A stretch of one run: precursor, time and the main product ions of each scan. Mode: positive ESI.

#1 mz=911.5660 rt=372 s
m/z 121.083 : 12, 145.096 : 14, 167.084 : 11, 185.126 : 12, 209.131 : 14, 229.247 : 16, 237.145 : 12, 281.134 : 13, 295.956 : 14, 303.133 : 12, 317.081 : 12, 380.088 : 14, 391.229 : 12, 399.187 : 12, 415.214 : 15, 417.227 : 13, 418.902 : 12, 437.196 : 100, 437.256 : 16, 438.196 : 19, 452.031 : 11, 453.159 : 14, 499.170 : 13, 501.119 : 13, 669.118 : 12, 773.956 : 13, 797.233 : 12, 883.333 : 13.

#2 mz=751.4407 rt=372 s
m/z 132.120 : 6, 140.957 : 7, 204.083 : 7, 211.071 : 5, 231.181 : 5, 258.111 : 6, 259.115 : 7, 316.109 : 6, 333.210 : 6, 335.222 : 6, 337.231 : 10, 364.691 : 7, 398.830 : 6, 426.298 : 5, 437.194 : 100, 438.196 : 24, 439.196 : 10, 470.275 : 6, 475.748 : 6, 494.451 : 6, 496.159 : 6, 500.374 : 6, 505.228 : 7, 507.214 : 6, 607.087 : 5, 653.080 : 6, 657.935 : 6, 658.129 : 6.

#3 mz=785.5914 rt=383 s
m/z 102.894 : 8, 104.109 : 9, 159.113 : 8, 173.135 : 7, 175.152 : 7, 184.073 : 40, 247.170 : 9, 257.125 : 8, 287.195 : 8, 307.171 : 9, 321.264 : 11, 339.227 : 8, 339.275 : 11, 340.274 : 8, 348.127 : 7, 357.278 : 100, 358.279 : 47, 360.115 : 8, 420.913 : 8, 426.220 : 8, 431.247 : 7, 437.206 : 9, 454.244 : 7, 474.296 : 8, 516.685 : 10, 520.261 : 7, 541.854 : 8, 588.299 : 9.

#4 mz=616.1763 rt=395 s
m/z 133.089 : 9, 139.113 : 11, 140.069 : 9, 152.862 : 8, 207.001 : 8, 225.133 : 12, 229.124 : 9, 282.014 : 10, 286.069 : 8, 299.172 : 9, 302.818 : 10, 314.897 : 10, 335.216 : 9, 337.195 : 8, 349.192 : 8, 349.865 : 12, 418.230 : 9, 495.229 : 9, 508.033 : 9, 519.250 : 8, 555.175 : 20, 557.160 : 38, 557.396 : 11, 558.172 : 22, 569.152 : 8, 571.065 : 9, 581.319 : 9, 616.174 : 100.

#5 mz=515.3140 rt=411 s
m/z 86.103 : 14, 90.052 : 10, 104.108 : 56, 143.106 : 9, 146.986 : 14, 149.023 : 12, 161.148 : 11, 176.993 : 11, 179.123 : 11, 197.073 : 11, 208.086 : 11, 213.050 : 12, 244.129 : 10, 251.130 : 11, 296.886 : 10, 302.921 : 10, 313.289 : 11, 333.148 : 10, 378.175 : 11, 390.308 : 11, 437.201 : 10, 458.085 : 10, 459.247 : 100, 459.341 : 12, 459.375 : 10, 460.249 : 17, 491.140 : 10, 512.169 : 13.

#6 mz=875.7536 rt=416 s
m/z 142.052 : 1, 155.039 : 4, 181.073 : 1, 284.347 : 5, 285.319 : 1, 285.352 : 4, 364.325 : 2, 395.331 : 4, 396.331 : 1, 397.351 : 1, 420.366 : 11, 421.366 : 2, 438.381 : 100, 439.384 : 25, 439.870 : 1, 440.391 : 4, 441.392 : 1, 482.358 : 1, 504.439 : 1, 531.278 : 1.

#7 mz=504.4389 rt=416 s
m/z 104.127 : 26, 105.137 : 11, 140.093 : 9, 147.017 : 9, 155.039 : 8, 184.104 : 7, 198.027 : 9, 209.114 : 11, 209.154 : 8, 233.163 : 7, 266.334 : 8, 277.228 : 7, 287.088 : 7, 290.968 : 8, 331.711 : 8, 339.354 : 8, 401.319 : 10, 445.354 : 100, 445.442 : 9, 446.356 : 33, 447.366 : 10, 451.288 : 8, 459.330 : 12, 460.295 : 8, 461.366 : 9, 461.422 : 8, 501.458 : 11, 504.435 : 16.

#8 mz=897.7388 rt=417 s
m/z 146.028 : 3, 181.147 : 3, 221.273 : 3, 266.333 : 5, 337.654 : 3, 358.168 : 3, 365.847 : 3, 399.298 : 6, 399.335 : 3, 417.319 : 20, 418.319 : 11, 419.324 : 3, 420.363 : 6, 421.372 : 3, 438.381 : 17, 439.383 : 6, 440.393 : 3, 440.680 : 3, 459.417 : 3, 460.367 : 100, 461.373 : 21, 462.377 : 4, 463.799 : 3, 482.450 : 5, 504.437 : 9, 809.591 : 3, 852.637 : 3, 872.638 : 3.

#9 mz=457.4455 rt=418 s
m/z 121.018 : 2, 130.099 : 2, 135.172 : 3, 140.123 : 2, 143.139 : 2, 146.055 : 4, 173.028 : 3, 177.061 : 21, 193.030 : 3, 195.073 : 4, 220.116 : 2, 253.016 : 3, 271.033 : 3, 309.062 : 5, 320.059 : 3, 337.400 : 8, 347.086 : 2, 365.112 : 3, 399.378 : 11, 399.431 : 2, 400.373 : 4, 417.395 : 100, 417.466 : 3, 418.398 : 8, 420.448 : 2, 433.370 : 9, 451.386 : 6, 452.383 : 7.

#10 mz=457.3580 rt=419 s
m/z 64.903 : 6, 109.123 : 6, 121.126 : 5, 123.140 : 5, 162.177 : 6, 165.163 : 5, 177.027 : 18, 194.160 : 6, 195.038 : 10, 211.011 : 6, 233.220 : 5, 249.215 : 5, 269.206 : 5, 299.033 : 6, 308.939 : 5, 314.097 : 5, 315.684 : 6, 360.142 : 5, 391.114 : 5, 399.301 : 12, 401.363 : 6, 411.402 : 8, 414.282 : 7, 417.315 : 100, 417.386 : 6, 418.319 : 13, 433.285 : 5, 443.133 : 5.

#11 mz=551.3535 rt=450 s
m/z 107.091 : 9, 111.037 : 8, 122.076 : 10, 166.093 : 10, 186.087 : 12, 203.010 : 9, 212.091 : 9, 223.163 : 9, 272.971 : 10, 275.205 : 10, 277.218 : 13, 279.173 : 8, 284.132 : 10, 288.065 : 12, 291.106 : 9, 301.135 : 14, 303.142 : 7, 331.169 : 8, 347.322 : 8, 353.951 : 8, 356.296 : 8, 371.210 : 7, 375.265 : 8, 433.302 : 8, 491.268 : 7, 491.360 : 8, 504.722 : 7, 551.356 : 100.

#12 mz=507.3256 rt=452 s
m/z 156.079 : 12, 163.150 : 15, 184.073 : 10, 207.121 : 13, 209.039 : 11, 219.034 : 15, 230.088 : 10, 261.186 : 11, 274.135 : 10, 276.983 : 10, 278.862 : 11, 285.191 : 10, 292.237 : 9, 307.215 : 11, 312.184 : 11, 320.040 : 10, 337.316 : 13, 345.170 : 11, 369.222 : 10, 371.169 : 10, 380.262 : 10, 388.156 : 12, 394.242 : 13, 410.506 : 13, 427.727 : 17, 460.029 : 11, 483.344 : 11, 507.329 : 100.

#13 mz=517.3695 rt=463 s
m/z 106.071 : 12, 111.081 : 16, 157.083 : 13, 164.918 : 11, 175.104 : 11, 191.174 : 12, 217.190 : 11, 218.975 : 13, 221.252 : 14, 224.138 : 16, 228.108 : 11, 233.189 : 11, 247.205 : 14, 261.238 : 15, 279.187 : 13, 283.161 : 14, 296.346 : 14, 321.240 : 13, 341.200 : 11, 347.174 : 11, 384.265 : 16, 449.279 : 12, 471.189 : 13, 472.307 : 14, 479.166 : 13, 491.207 : 11, 515.349 : 11, 517.369 : 100.

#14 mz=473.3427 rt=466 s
m/z 97.059 : 14, 120.094 : 13, 130.086 : 14, 131.085 : 11, 133.098 : 11, 137.058 : 11, 149.091 : 10, 167.071 : 13, 185.129 : 12, 189.167 : 11, 201.165 : 11, 203.178 : 13, 213.129 : 10, 219.169 : 10, 223.205 : 15, 240.981 : 11, 261.186 : 13, 263.182 : 10, 292.176 : 14, 299.926 : 14, 311.275 : 18, 318.112 : 13, 334.074 : 10, 373.240 : 10, 378.690 : 12, 415.321 : 10, 425.863 : 11, 473.343 : 100.

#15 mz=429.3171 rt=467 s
m/z 85.102 : 8, 99.088 : 9, 103.937 : 9, 118.962 : 8, 119.087 : 8, 135.091 : 10, 139.078 : 10, 163.076 : 8, 177.157 : 9, 186.986 : 8, 191.069 : 8, 194.972 : 8, 198.121 : 12, 205.106 : 8, 209.134 : 10, 240.121 : 8, 284.239 : 9, 298.324 : 9, 312.661 : 8, 324.327 : 18, 329.273 : 9, 345.221 : 8, 355.307 : 10, 366.222 : 9, 373.274 : 8, 396.285 : 8, 415.357 : 8, 429.317 : 100.

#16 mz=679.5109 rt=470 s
m/z 164.116 : 9, 243.096 : 7, 248.146 : 7, 259.173 : 8, 264.186 : 8, 266.868 : 8, 272.958 : 8, 293.213 : 8, 304.265 : 9, 306.224 : 8, 311.247 : 9, 341.266 : 8, 347.211 : 8, 349.209 : 10, 350.262 : 17, 350.322 : 8, 351.249 : 100, 351.980 : 12, 352.253 : 10, 353.167 : 7, 353.250 : 10, 362.224 : 8, 371.161 : 7, 378.273 : 7, 383.182 : 8, 387.252 : 8, 401.171 : 9, 660.385 : 8.

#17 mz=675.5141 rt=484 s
m/z 123.040 : 12, 124.094 : 12, 142.173 : 13, 142.949 : 11, 187.857 : 12, 201.047 : 11, 235.090 : 13, 265.104 : 14, 277.304 : 13, 281.970 : 11, 302.165 : 11, 311.268 : 13, 319.159 : 12, 319.221 : 40, 321.239 : 100, 322.243 : 22, 333.011 : 13, 339.254 : 13, 347.252 : 17, 349.271 : 18, 353.134 : 12, 357.165 : 15, 361.211 : 15, 369.318 : 15, 377.268 : 30, 377.301 : 22, 393.229 : 12, 443.271 : 12.

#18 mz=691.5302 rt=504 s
m/z 109.107 : 26, 111.122 : 19, 140.068 : 15, 165.168 : 23, 184.036 : 15, 239.235 : 21, 240.129 : 57, 241.021 : 26, 241.122 : 26, 243.020 : 24, 265.140 : 17, 345.854 : 16, 359.245 : 90, 360.139 : 16, 360.169 : 14, 360.240 : 26, 361.270 : 65, 362.288 : 21, 363.285 : 54, 363.337 : 19, 365.227 : 14, 379.256 : 19, 405.215 : 27, 423.280 : 15, 461.233 : 20, 479.246 : 25, 556.361 : 15, 691.531 : 100.

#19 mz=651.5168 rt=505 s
m/z 132.912 : 10, 148.066 : 12, 154.877 : 12, 163.072 : 11, 224.008 : 10, 239.115 : 11, 264.265 : 49, 282.275 : 12, 288.116 : 11, 297.134 : 12, 319.245 : 13, 320.854 : 11, 321.240 : 100, 322.122 : 10, 322.242 : 21, 323.180 : 11, 323.221 : 13, 323.256 : 21, 325.103 : 10, 336.178 : 13, 351.244 : 12, 353.260 : 55, 363.246 : 12, 367.144 : 10, 371.173 : 10, 379.185 : 10, 450.250 : 11, 553.448 : 10.

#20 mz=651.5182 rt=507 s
m/z 107.050 : 13, 133.089 : 12, 183.095 : 11, 184.073 : 12, 250.158 : 11, 252.275 : 11, 264.266 : 17, 277.212 : 11, 316.982 : 11, 321.237 : 100, 321.278 : 14, 322.241 : 14, 323.227 : 19, 323.245 : 16, 323.252 : 23, 347.204 : 12, 348.996 : 11, 350.181 : 11, 350.276 : 20, 351.251 : 50, 352.254 : 19, 353.159 : 11, 353.263 : 48, 367.265 : 13, 410.183 : 12, 421.321 : 14, 495.203 : 13, 591.414 : 11.

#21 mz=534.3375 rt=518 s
m/z 109.071 : 16, 125.099 : 17, 133.107 : 16, 138.135 : 13, 143.070 : 12, 157.098 : 14, 182.040 : 14, 184.108 : 17, 187.117 : 15, 236.069 : 16, 257.728 : 14, 307.107 : 15, 308.123 : 15, 333.239 : 14, 348.294 : 14, 363.161 : 13, 370.273 : 14, 372.150 : 16, 399.386 : 14, 413.265 : 14, 422.217 : 21, 423.226 : 13, 452.289 : 13, 478.273 : 19, 491.300 : 14, 497.266 : 13, 509.324 : 12, 534.339 : 100.

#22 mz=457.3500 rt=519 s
m/z 85.064 : 12, 109.102 : 9, 112.115 : 10, 115.042 : 12, 131.003 : 12, 136.122 : 9, 142.097 : 10, 165.091 : 12, 173.098 : 10, 179.059 : 10, 191.138 : 11, 192.107 : 11, 194.121 : 10, 207.207 : 10, 237.084 : 11, 237.152 : 10, 283.261 : 9, 298.970 : 12, 305.724 : 9, 323.146 : 14, 339.284 : 10, 375.340 : 11, 401.291 : 9, 413.310 : 9, 413.343 : 12, 437.435 : 11, 455.330 : 11, 457.351 : 100.

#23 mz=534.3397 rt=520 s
m/z 151.100 : 16, 210.156 : 16, 213.083 : 14, 218.094 : 13, 251.042 : 13, 259.112 : 15, 265.141 : 14, 273.189 : 14, 302.172 : 13, 307.115 : 18, 311.096 : 17, 311.137 : 14, 341.171 : 13, 363.168 : 20, 367.231 : 14, 380.297 : 17, 385.123 : 14, 413.157 : 14, 419.228 : 15, 422.210 : 14, 423.222 : 13, 477.277 : 14, 497.281 : 32, 497.320 : 13, 531.352 : 14, 532.389 : 25, 532.439 : 16, 534.338 : 100.

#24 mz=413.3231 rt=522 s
m/z 93.072 : 11, 95.056 : 16, 95.085 : 10, 102.060 : 11, 107.083 : 10, 108.092 : 11, 119.090 : 9, 121.101 : 16, 123.119 : 10, 133.102 : 21, 135.117 : 9, 140.076 : 11, 147.112 : 10, 149.141 : 11, 153.053 : 11, 154.049 : 10, 161.130 : 11, 172.062 : 17, 174.085 : 10, 187.144 : 9, 203.101 : 9, 214.172 : 9, 217.205 : 10, 255.217 : 10, 289.143 : 9, 394.368 : 9, 411.251 : 10, 413.323 : 100.

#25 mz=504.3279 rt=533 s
m/z 83.048 : 9, 98.066 : 12, 124.089 : 9, 125.059 : 9, 165.129 : 11, 190.122 : 14, 201.095 : 11, 208.138 : 10, 209.082 : 11, 227.819 : 10, 236.126 : 29, 254.136 : 13, 268.744 : 9, 299.124 : 9, 301.145 : 9, 319.279 : 9, 332.182 : 15, 388.244 : 11, 392.198 : 12, 392.247 : 9, 393.239 : 9, 442.299 : 9, 444.307 : 28, 445.184 : 11, 445.318 : 10, 448.260 : 9, 502.340 : 13, 504.325 : 100.

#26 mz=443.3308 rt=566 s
m/z 95.052 : 16, 112.086 : 13, 116.053 : 13, 118.086 : 15, 123.047 : 13, 125.010 : 14, 140.069 : 13, 149.089 : 12, 153.098 : 15, 179.057 : 13, 185.151 : 16, 194.096 : 13, 199.082 : 13, 213.089 : 14, 218.100 : 12, 228.108 : 16, 238.139 : 12, 252.879 : 13, 255.049 : 16, 264.303 : 13, 281.221 : 13, 293.142 : 14, 298.264 : 16, 298.304 : 15, 333.135 : 12, 383.195 : 15, 417.699 : 13, 441.355 : 100.

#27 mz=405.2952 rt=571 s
m/z 107.089 : 20, 122.107 : 21, 123.079 : 13, 124.999 : 13, 125.057 : 17, 135.087 : 16, 153.091 : 14, 159.982 : 11, 163.953 : 15, 184.072 : 100, 205.083 : 14, 215.092 : 14, 223.089 : 16, 234.228 : 19, 262.251 : 29, 263.272 : 16, 264.267 : 19, 264.318 : 16, 265.274 : 17, 269.201 : 16, 287.128 : 11, 293.291 : 15, 297.185 : 12, 360.323 : 12, 403.272 : 16, 403.315 : 16, 403.360 : 14, 405.297 : 11.

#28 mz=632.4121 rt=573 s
m/z 105.072 : 15, 118.083 : 13, 169.047 : 13, 211.090 : 16, 232.145 : 14, 243.071 : 15, 246.140 : 13, 253.105 : 13, 260.128 : 14, 264.276 : 17, 269.100 : 20, 283.250 : 16, 290.157 : 15, 293.175 : 26, 345.140 : 13, 347.178 : 13, 347.289 : 15, 365.134 : 15, 365.227 : 15, 405.190 : 14, 516.337 : 16, 520.289 : 16, 548.649 : 15, 570.365 : 15, 572.386 : 38, 590.364 : 13, 630.401 : 29, 632.415 : 100.

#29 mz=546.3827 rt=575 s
m/z 61.000 : 50, 111.065 : 50, 138.065 : 57, 147.095 : 47, 164.119 : 53, 165.096 : 57, 167.072 : 99, 183.065 : 75, 185.077 : 100, 199.101 : 54, 210.118 : 51, 223.145 : 47, 229.139 : 49, 234.149 : 47, 247.214 : 58, 255.092 : 48, 256.093 : 53, 256.135 : 49, 265.101 : 56, 303.153 : 51, 314.157 : 51, 376.174 : 56, 377.187 : 50, 432.236 : 62, 440.754 : 48, 531.612 : 48, 543.390 : 81, 544.361 : 55.

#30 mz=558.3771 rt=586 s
m/z 102.069 : 14, 125.070 : 15, 160.118 : 15, 181.124 : 15, 182.129 : 19, 218.120 : 15, 234.111 : 18, 236.130 : 56, 237.128 : 17, 276.121 : 20, 305.185 : 20, 333.312 : 14, 334.125 : 38, 336.139 : 22, 376.207 : 17, 388.244 : 21, 393.307 : 15, 396.095 : 19, 402.303 : 16, 404.247 : 19, 446.250 : 81, 447.257 : 21, 448.269 : 66, 449.271 : 18, 521.341 : 17, 541.369 : 16, 552.465 : 14, 558.375 : 100.

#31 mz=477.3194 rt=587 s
m/z 67.066 : 14, 90.067 : 14, 95.087 : 16, 96.115 : 20, 107.083 : 17, 109.115 : 13, 120.917 : 16, 124.088 : 28, 133.107 : 14, 137.060 : 12, 153.060 : 24, 155.070 : 14, 163.110 : 13, 164.112 : 14, 203.178 : 16, 204.112 : 12, 221.120 : 17, 250.045 : 15, 251.058 : 16, 273.169 : 14, 347.257 : 13, 363.702 : 16, 367.194 : 13, 391.359 : 15, 428.321 : 14, 431.309 : 14, 475.351 : 21, 477.318 : 100.

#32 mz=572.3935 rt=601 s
m/z 117.090 : 14, 137.135 : 13, 139.088 : 18, 220.136 : 12, 233.095 : 13, 238.142 : 13, 239.054 : 12, 248.132 : 12, 261.097 : 14, 266.140 : 20, 278.183 : 15, 283.128 : 13, 284.149 : 14, 291.127 : 14, 291.239 : 12, 319.263 : 12, 341.186 : 13, 360.328 : 13, 369.444 : 14, 397.209 : 13, 407.147 : 13, 462.307 : 13, 483.778 : 12, 503.367 : 15, 503.787 : 15, 512.380 : 14, 546.353 : 15, 572.391 : 100.

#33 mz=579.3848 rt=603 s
m/z 95.085 : 14, 99.077 : 13, 125.070 : 16, 173.093 : 13, 185.054 : 12, 213.119 : 12, 233.077 : 14, 235.133 : 15, 253.106 : 13, 255.290 : 26, 257.094 : 15, 282.322 : 15, 283.312 : 12, 299.219 : 23, 306.096 : 12, 307.203 : 12, 313.197 : 13, 341.113 : 12, 355.154 : 13, 376.296 : 12, 421.057 : 13, 465.248 : 20, 475.250 : 12, 552.405 : 14, 576.488 : 16, 577.372 : 24, 577.411 : 12, 579.383 : 100.

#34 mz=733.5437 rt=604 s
m/z 87.046 : 16, 90.063 : 14, 98.918 : 13, 109.100 : 12, 184.073 : 70, 184.921 : 16, 211.105 : 19, 213.109 : 13, 229.139 : 17, 237.210 : 12, 286.842 : 19, 322.156 : 14, 334.776 : 16, 367.182 : 18, 381.302 : 14, 413.270 : 15, 421.245 : 14, 454.334 : 13, 470.957 : 13, 515.431 : 14, 547.576 : 13, 573.411 : 14, 582.721 : 16, 623.572 : 13, 624.346 : 13, 633.164 : 15, 670.966 : 13, 733.543 : 100.

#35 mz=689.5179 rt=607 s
m/z 81.071 : 11, 118.951 : 15, 135.112 : 10, 240.020 : 11, 250.139 : 14, 268.127 : 12, 270.949 : 11, 271.149 : 10, 319.025 : 11, 326.151 : 11, 327.229 : 10, 338.204 : 10, 356.902 : 11, 377.307 : 12, 384.219 : 10, 387.327 : 10, 395.187 : 11, 396.270 : 15, 437.207 : 14, 439.309 : 10, 619.439 : 11, 632.431 : 21, 632.468 : 11, 633.451 : 20, 682.332 : 11, 686.442 : 22, 686.956 : 12, 689.515 : 100.

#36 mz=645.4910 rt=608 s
m/z 51.896 : 12, 89.059 : 11, 98.988 : 16, 133.084 : 11, 137.095 : 12, 145.096 : 10, 159.030 : 12, 179.144 : 11, 213.013 : 10, 215.136 : 10, 233.071 : 10, 276.038 : 10, 279.151 : 12, 295.088 : 11, 303.112 : 10, 323.242 : 12, 337.195 : 11, 341.156 : 12, 359.158 : 14, 415.248 : 14, 422.282 : 10, 425.203 : 11, 430.854 : 10, 457.326 : 10, 512.308 : 13, 561.483 : 10, 587.386 : 18, 645.488 : 100.

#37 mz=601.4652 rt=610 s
m/z 142.014 : 13, 148.984 : 11, 164.091 : 11, 179.107 : 11, 189.113 : 11, 223.089 : 10, 231.970 : 9, 233.043 : 10, 239.114 : 12, 297.117 : 9, 298.310 : 11, 322.167 : 10, 340.140 : 11, 341.116 : 10, 362.758 : 10, 371.047 : 10, 372.392 : 11, 385.252 : 13, 413.270 : 10, 425.330 : 9, 435.333 : 9, 455.317 : 10, 465.387 : 11, 531.384 : 10, 556.825 : 10, 586.138 : 12, 599.642 : 10, 601.465 : 100.

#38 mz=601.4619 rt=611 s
m/z 101.063 : 10, 125.072 : 12, 159.118 : 10, 178.116 : 9, 191.026 : 10, 206.930 : 10, 211.172 : 14, 223.134 : 14, 239.976 : 11, 240.913 : 10, 251.045 : 11, 266.144 : 10, 274.860 : 11, 276.146 : 10, 293.199 : 12, 304.158 : 10, 314.295 : 10, 319.261 : 10, 322.165 : 10, 372.242 : 12, 392.279 : 11, 421.255 : 13, 492.539 : 10, 555.490 : 10, 587.471 : 10, 598.896 : 14, 599.455 : 11, 601.461 : 100.

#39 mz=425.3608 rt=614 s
m/z 95.095 : 7, 98.942 : 6, 109.101 : 5, 109.115 : 7, 121.077 : 5, 123.042 : 7, 125.084 : 6, 129.077 : 6, 140.027 : 5, 153.938 : 7, 179.145 : 5, 191.023 : 7, 197.110 : 7, 231.103 : 6, 237.109 : 5, 256.301 : 5, 301.230 : 7, 303.366 : 7, 337.127 : 6, 364.328 : 5, 372.220 : 7, 387.155 : 5, 396.318 : 6, 408.299 : 6, 409.401 : 5, 423.205 : 5, 423.693 : 5, 425.362 : 100.

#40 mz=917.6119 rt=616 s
m/z 125.943 : 11, 216.011 : 11, 415.176 : 79, 416.173 : 19, 418.178 : 10, 471.236 : 100, 472.239 : 27, 527.299 : 73, 528.305 : 24, 563.226 : 26, 581.236 : 65, 582.240 : 15, 583.245 : 14, 583.364 : 12, 619.288 : 48, 637.297 : 51, 638.297 : 15, 639.299 : 12, 675.349 : 24, 676.356 : 10, 693.363 : 29, 694.373 : 25, 731.416 : 31, 732.426 : 14, 749.439 : 11, 750.423 : 27, 899.618 : 13, 913.535 : 12.

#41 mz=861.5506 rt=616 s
m/z 99.086 : 11, 145.091 : 10, 203.130 : 11, 219.172 : 20, 343.886 : 11, 415.172 : 100, 416.179 : 20, 471.241 : 78, 472.240 : 26, 473.232 : 13, 527.301 : 70, 528.305 : 23, 529.305 : 13, 563.230 : 40, 565.214 : 10, 581.239 : 25, 582.243 : 20, 619.288 : 37, 620.286 : 16, 637.126 : 13, 637.295 : 30, 638.314 : 12, 673.233 : 12, 675.355 : 27, 693.368 : 16, 732.423 : 23, 750.435 : 11, 786.114 : 10.

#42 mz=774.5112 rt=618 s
m/z 117.092 : 10, 184.075 : 18, 203.178 : 8, 221.007 : 8, 226.089 : 8, 257.040 : 8, 269.237 : 9, 272.755 : 9, 311.303 : 8, 341.311 : 9, 352.178 : 8, 363.189 : 8, 371.158 : 8, 439.842 : 8, 456.141 : 9, 462.685 : 9, 503.010 : 8, 510.703 : 9, 519.298 : 9, 588.952 : 10, 655.501 : 9, 712.483 : 8, 712.590 : 11, 714.479 : 25, 715.482 : 9, 722.424 : 11, 772.490 : 25, 774.513 : 100.

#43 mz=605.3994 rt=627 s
m/z 136.047 : 14, 181.046 : 16, 186.880 : 13, 194.794 : 14, 225.074 : 34, 227.087 : 35, 254.291 : 14, 255.067 : 14, 282.310 : 21, 282.335 : 14, 283.316 : 13, 308.164 : 14, 310.139 : 13, 326.300 : 14, 335.190 : 13, 377.251 : 14, 377.286 : 15, 398.928 : 13, 433.260 : 15, 454.231 : 13, 490.316 : 22, 491.318 : 21, 495.286 : 13, 545.381 : 13, 547.395 : 23, 602.439 : 100, 603.435 : 58, 605.396 : 71.

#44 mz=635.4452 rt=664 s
m/z 129.054 : 13, 140.074 : 14, 185.156 : 11, 252.038 : 14, 253.096 : 13, 255.121 : 16, 257.183 : 12, 273.178 : 12, 278.178 : 13, 306.102 : 12, 307.959 : 15, 364.929 : 13, 365.203 : 12, 393.185 : 13, 393.283 : 12, 413.216 : 18, 491.409 : 12, 521.303 : 22, 521.341 : 21, 522.302 : 13, 523.340 : 12, 541.461 : 15, 543.493 : 13, 551.199 : 13, 581.055 : 12, 633.330 : 14, 633.425 : 56, 635.448 : 100.

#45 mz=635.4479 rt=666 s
m/z 131.160 : 10, 133.084 : 9, 181.081 : 8, 181.193 : 12, 206.047 : 10, 216.924 : 11, 247.061 : 12, 282.074 : 13, 284.896 : 8, 306.248 : 10, 323.006 : 9, 325.260 : 13, 335.216 : 9, 337.206 : 9, 343.245 : 9, 371.153 : 9, 373.232 : 9, 382.307 : 9, 422.154 : 8, 465.206 : 9, 475.002 : 8, 521.427 : 13, 523.323 : 23, 524.325 : 13, 591.408 : 11, 601.038 : 10, 633.435 : 21, 635.445 : 100.

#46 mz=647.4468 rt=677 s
m/z 71.967 : 12, 96.921 : 15, 121.032 : 12, 158.962 : 13, 166.136 : 13, 167.109 : 12, 175.000 : 12, 182.077 : 15, 193.044 : 12, 211.061 : 25, 227.900 : 14, 229.070 : 53, 234.203 : 14, 261.108 : 12, 266.283 : 13, 277.214 : 13, 286.147 : 17, 310.156 : 12, 322.164 : 12, 481.201 : 13, 492.347 : 12, 535.334 : 16, 588.544 : 18, 600.530 : 13, 645.486 : 15, 645.527 : 14, 645.543 : 12, 647.449 : 100.

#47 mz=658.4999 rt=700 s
m/z 84.959 : 13, 90.981 : 17, 107.972 : 15, 118.055 : 15, 135.114 : 14, 225.077 : 29, 232.992 : 15, 247.211 : 15, 273.037 : 15, 295.119 : 13, 307.122 : 13, 309.171 : 13, 317.212 : 13, 320.108 : 13, 390.286 : 14, 425.465 : 13, 437.227 : 16, 483.366 : 13, 499.321 : 13, 544.360 : 18, 546.382 : 17, 549.341 : 13, 549.526 : 15, 601.453 : 14, 655.571 : 32, 656.488 : 59, 656.576 : 17, 658.506 : 100.

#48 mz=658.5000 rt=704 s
m/z 81.069 : 5, 113.138 : 5, 207.059 : 5, 208.070 : 5, 225.076 : 10, 243.092 : 5, 269.093 : 4, 322.109 : 5, 339.000 : 5, 369.910 : 5, 405.266 : 5, 422.861 : 5, 432.232 : 5, 434.256 : 10, 435.259 : 5, 491.277 : 5, 544.359 : 8, 546.377 : 12, 547.380 : 9, 548.929 : 4, 549.340 : 5, 601.453 : 5, 602.431 : 5, 652.282 : 5, 655.326 : 4, 656.484 : 11, 656.569 : 5, 658.501 : 100.

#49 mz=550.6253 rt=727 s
m/z 90.977 : 11, 128.082 : 15, 162.101 : 13, 163.003 : 14, 181.111 : 15, 218.984 : 10, 221.107 : 14, 223.217 : 10, 232.785 : 10, 242.285 : 10, 247.095 : 15, 266.280 : 12, 293.125 : 11, 294.170 : 13, 298.352 : 15, 309.188 : 12, 321.240 : 12, 332.115 : 16, 349.237 : 10, 386.845 : 9, 405.275 : 10, 481.354 : 9, 494.292 : 17, 501.442 : 9, 521.378 : 9, 547.389 : 9, 548.306 : 9, 550.626 : 100.

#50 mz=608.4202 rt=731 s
m/z 100.112 : 9, 146.099 : 10, 174.952 : 9, 203.127 : 8, 204.074 : 9, 227.748 : 10, 228.138 : 10, 254.277 : 9, 267.111 : 12, 267.183 : 9, 282.317 : 16, 282.349 : 10, 283.323 : 19, 284.990 : 9, 288.274 : 9, 329.162 : 9, 329.201 : 10, 393.891 : 10, 432.265 : 9, 453.147 : 9, 520.411 : 9, 564.609 : 9, 567.821 : 10, 605.266 : 9, 605.359 : 10, 606.502 : 11, 606.876 : 10, 608.424 : 100.

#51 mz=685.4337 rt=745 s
m/z 107.063 : 14, 110.076 : 13, 116.079 : 15, 149.050 : 14, 174.067 : 17, 206.090 : 13, 206.892 : 15, 208.887 : 14, 221.087 : 24, 225.038 : 15, 233.076 : 14, 236.023 : 14, 239.098 : 24, 242.942 : 13, 285.937 : 13, 306.029 : 16, 317.205 : 16, 341.022 : 18, 359.030 : 36, 377.117 : 14, 386.204 : 20, 430.091 : 15, 531.150 : 14, 572.530 : 14, 573.372 : 14, 621.944 : 13, 683.438 : 18, 685.432 : 100.

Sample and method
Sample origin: Mus musculus
Mass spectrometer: maXis
Method: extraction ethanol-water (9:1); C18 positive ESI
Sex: female
Extract: ethanol-water (9:1)
Genotype: specific pathogen free
Health: healthy
Dataset: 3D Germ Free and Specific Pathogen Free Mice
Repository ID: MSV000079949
